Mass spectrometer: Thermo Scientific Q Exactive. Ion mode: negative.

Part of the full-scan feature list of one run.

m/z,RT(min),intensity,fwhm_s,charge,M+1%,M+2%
215.051,6.01,6.7e4,6,-,-,-
165.020,6.01,6.7e4,2,-,-,-
224.165,6.01,6.4e4,12,-,-,-
228.160,6.01,6.0e4,12,-,-,-
222.098,6.01,5.8e4,7,-,-,-
225.062,6.01,5.3e4,15,-,-,-
82.041,6.01,5.1e4,12,-,-,-
173.118,6.01,5.1e4,15,-,-,-
151.051,6.01,4.4e4,13,-,-,-
180.030,6.01,4.3e4,7,-,-,-
167.071,6.01,4.1e4,12,-,-,-
92.025,6.01,3.8e4,14,-,-,-
153.031,6.01,3.7e4,9,-,-,-
127.051,6.01,3.6e4,4,-,-,-
152.047,6.01,3.1e4,6,-,-,-
214.145,6.01,2.8e4,4,-,-,-
177.092,6.01,2.7e4,12,-,-,-
118.993,6.02,2.8e5,5,-,-,-
116.035,6.02,1.9e5,14,-,-,-
95.025,6.02,1.8e5,193,-,-,-
92.011,6.02,1.3e5,3,-,-,-
112.999,6.02,1.3e5,9,-,-,-
122.025,6.02,1.2e5,108,-,-,-
136.040,6.02,1.2e5,18,-,-,-
164.071,6.02,1.0e5,7,-,-,-
126.056,6.02,9.9e4,196,-,-,-
110.036,6.02,8.9e4,53,-,-,-
227.015,6.02,7.7e4,9,-,-,-
172.098,6.02,5.7e4,41,-,-,-
119.008,6.02,5.3e4,15,-,-,-
168.030,6.02,5.1e4,6,-,-,-
149.047,6.02,4.9e4,4,-,-,-
186.113,6.02,4.7e4,7,-,-,-
124.052,6.02,4.6e4,3,-,-,-
150.056,6.02,4.3e4,10,-,-,-
112.015,6.02,4.3e4,7,-,-,-
155.046,6.02,4.3e4,5,-,-,-
249.149,6.02,4.0e4,18,-,-,-
107.036,6.02,4.0e4,13,-,-,-
162.019,6.02,3.9e4,14,-,-,-
172.985,6.02,3.9e4,9,-,-,-
297.243,6.02,3.8e4,4,-,-,-
126.020,6.02,3.4e4,9,-,-,-
181.025,6.02,3.3e4,5,-,-,-
592.811,6.02,3.1e4,2,-,-,-
123.009,6.02,2.7e4,4,-,-,-
332.953,6.02,2.7e4,13,-,-,-
107.994,6.03,8.2e4,14,-,-,-
100.946,6.03,3.6e4,12,-,-,-
102.028,6.03,3.5e4,8,-,-,-
186.103,6.03,3.1e4,11,-,-,-
105.960,6.03,3.0e4,11,-,-,-
126.031,6.03,2.8e4,13,-,-,-
74.033,6.03,2.7e4,16,-,-,-
294.903,6.04,2.7e5,16,-,-,-
82.030,6.04,2.3e5,12,-,-,-
113.025,6.04,1.1e5,97,-,-,-
394.859,6.04,7.6e4,8,-,-,-
492.836,6.04,6.8e4,6,-,-,-
116.044,6.04,5.6e4,15,-,-,-
294.960,6.04,5.2e4,11,-,-,-
213.015,6.04,4.1e4,6,-,-,-
474.883,6.04,2.8e4,7,-,-,-
432.815,6.04,2.8e4,3,-,-,-
388.912,6.04,2.8e4,5,-,-,-
132.868,6.05,2.7e5,11,-,-,-
156.926,6.05,1.8e5,3,-,-,-
125.899,6.05,1.7e5,12,-,-,-
136.863,6.05,7.8e4,10,-,-,-
334.838,6.05,7.2e4,8,-,-,-
127.897,6.05,7.2e4,11,-,-,-
296.901,6.05,6.0e4,7,-,-,-
350.869,6.05,4.0e4,8,-,-,-
199.097,6.05,3.6e4,12,-,-,-
125.900,6.06,2.1e5,12,-,-,-
106.986,6.06,1.2e5,15,-,-,-
141.071,6.06,1.1e5,8,-,-,-
106.025,6.06,8.8e4,8,-,-,-
163.076,6.06,3.9e4,12,-,-,-
140.025,6.06,3.3e4,11,-,-,-
147.066,6.06,3.1e4,11,-,-,-
86.025,6.06,2.9e4,11,-,-,-
105.955,6.07,8.7e4,10,-,-,-
129.019,6.07,3.6e4,11,-,-,-
85.974,6.07,3.5e4,5,-,-,-
147.093,6.07,3.1e4,14,-,-,-
178.087,6.07,3.0e4,6,-,-,-
145.050,6.08,1.3e5,11,-,-,-
396.838,6.08,2.7e4,7,-,-,-
117.019,6.09,2.4e5,14,-,-,-
84.009,6.09,2.2e5,14,-,-,-
134.865,6.09,1.6e5,11,-,-,-
165.021,6.09,9.1e4,11,-,-,-
159.066,6.09,8.3e4,14,-,-,-
105.019,6.09,6.5e4,11,-,-,-
290.935,6.09,4.3e4,8,-,-,-
116.960,6.09,4.2e4,9,-,-,-
173.045,6.09,3.2e4,8,-,-,-
143.035,6.09,3.1e4,12,-,-,-
397.834,6.09,2.7e4,4,-,-,-
252.892,6.10,7.6e4,8,-,-,-
133.051,6.10,6.8e4,9,-,-,-
296.882,6.10,5.8e4,8,-,-,-
117.955,6.10,5.2e4,8,-,-,-
376.906,6.10,4.7e4,11,-,-,-
103.004,6.10,3.5e4,8,-,-,-
201.113,6.10,3.5e4,8,-,-,-
163.040,6.10,3.1e4,12,-,-,-
328.890,6.10,2.7e4,4,-,-,-
134.866,6.11,1.2e5,11,-,-,-
192.957,6.11,3.9e4,10,-,-,-
272.969,6.11,3.2e4,7,-,-,-
95.980,6.11,3.0e4,9,-,-,-
238.859,6.11,3.0e4,5,-,-,-
85.974,6.11,2.7e4,11,-,-,-
160.949,6.12,1.7e5,9,-,-,-
320.843,6.12,2.7e4,4,-,-,-
336.817,6.12,2.7e4,6,-,-,-
297.877,6.13,4.2e4,8,-,-,-
179.035,6.13,2.8e4,8,-,-,-
122.035,6.13,2.8e4,14,-,-,-
202.026,6.14,1.7e5,62,-,-,-
161.944,6.14,1.6e5,9,-,-,-
236.861,6.14,1.3e5,7,-,-,-
131.035,6.14,9.8e4,10,-,-,-
318.864,6.14,5.5e4,6,-,-,-
181.014,6.14,4.8e4,9,-,-,-
164.938,6.14,3.7e4,6,-,-,-
201.077,6.14,2.9e4,8,-,-,-
299.857,6.14,2.7e4,7,-,-,-
337.813,6.14,2.7e4,5,-,-,-
118.993,6.15,2.2e5,5,-,-,-
111.020,6.15,2.0e5,12,-,-,-
236.918,6.15,8.9e4,7,-,-,-
105.954,6.15,8.1e4,9,-,-,-
174.986,6.15,5.1e4,7,-,-,-
117.004,6.15,4.6e4,16,-,-,-
281.903,6.15,3.6e4,4,-,-,-
159.015,6.15,3.2e4,7,-,-,-
321.839,6.15,3.0e4,5,-,-,-
195.811,6.15,2.8e4,4,-,-,-
98.967,6.16,1.9e5,8,-,-,-
174.992,6.16,1.6e5,11,-,-,-
134.895,6.16,1.2e5,5,-,-,-
220.887,6.16,1.1e5,5,-,-,-
143.915,6.16,7.6e4,7,-,-,-
187.061,6.16,4.1e4,8,-,-,-
276.854,6.16,3.1e4,4,-,-,-
197.808,6.16,3.0e4,4,-,-,-
334.895,6.16,2.7e4,8,-,-,-
138.970,6.16,2.7e4,9,-,-,-
123.989,6.17,2.3e5,7,-,-,-
278.929,6.17,1.2e5,8,-,-,-
106.024,6.17,8.9e4,6,-,-,-
99.926,6.17,8.6e4,8,-,-,-
260.879,6.17,5.3e4,2,-,-,-
302.890,6.17,5.2e4,3,-,-,-
196.983,6.17,4.8e4,4,-,-,-
239.893,6.17,4.2e4,4,-,-,-
136.892,6.17,3.5e4,6,-,-,-
262.955,6.18,1.6e5,3,-,-,-
220.944,6.18,1.3e5,3,-,-,-
145.971,6.18,1.1e5,3,-,-,-
204.913,6.18,7.8e4,2,-,-,-
144.975,6.18,5.7e4,3,-,-,-
84.028,6.18,5.4e4,13,-,-,-
360.932,6.18,4.2e4,2,-,-,-
318.921,6.18,3.9e4,2,-,-,-
178.934,6.18,3.8e4,3,-,-,-
100.986,6.18,3.1e4,2,-,-,-
229.144,6.18,2.7e4,11,-,-,-
204.970,6.19,1.2e5,2,-,-,-
101.981,6.19,1.1e5,4,-,-,-
122.025,6.19,8.5e4,3,-,-,-
286.916,6.19,7.9e4,2,-,-,-
302.947,6.19,7.2e4,2,-,-,-
176.983,6.19,5.0e4,4,-,-,-
85.004,6.19,4.9e4,9,-,-,-
158.939,6.20,2.4e5,3,-,-,-
160.935,6.20,2.0e5,2,-,-,-
124.984,6.20,1.6e5,2,-,-,-
135.045,6.20,1.0e5,3,-,-,-
352.945,6.20,1.0e5,2,-,-,-
278.986,6.20,9.9e4,2,-,-,-
159.939,6.20,9.5e4,2,-,-,-
426.961,6.20,7.7e4,2,-,-,-
172.958,6.20,6.2e4,12,-,-,-
110.025,6.20,5.8e4,15,-,-,-
200.023,6.21,1.7e5,2,-,-,-
360.989,6.21,1.1e5,2,-,-,-
119.947,6.21,5.7e4,4,-,-,-
265.075,6.22,2.5e5,2,-,-,-
120.017,6.22,1.7e5,2,-,-,-
235.181,6.22,1.2e5,3,-,-,-
215.015,6.22,1.2e5,2,-,-,-
322.995,6.22,6.9e4,2,-,-,-
130.059,6.22,4.7e4,11,-,-,-
180.037,6.23,1.8e5,3,-,-,-
182.013,6.23,1.1e5,3,-,-,-
224.999,6.23,1.0e5,3,-,-,-
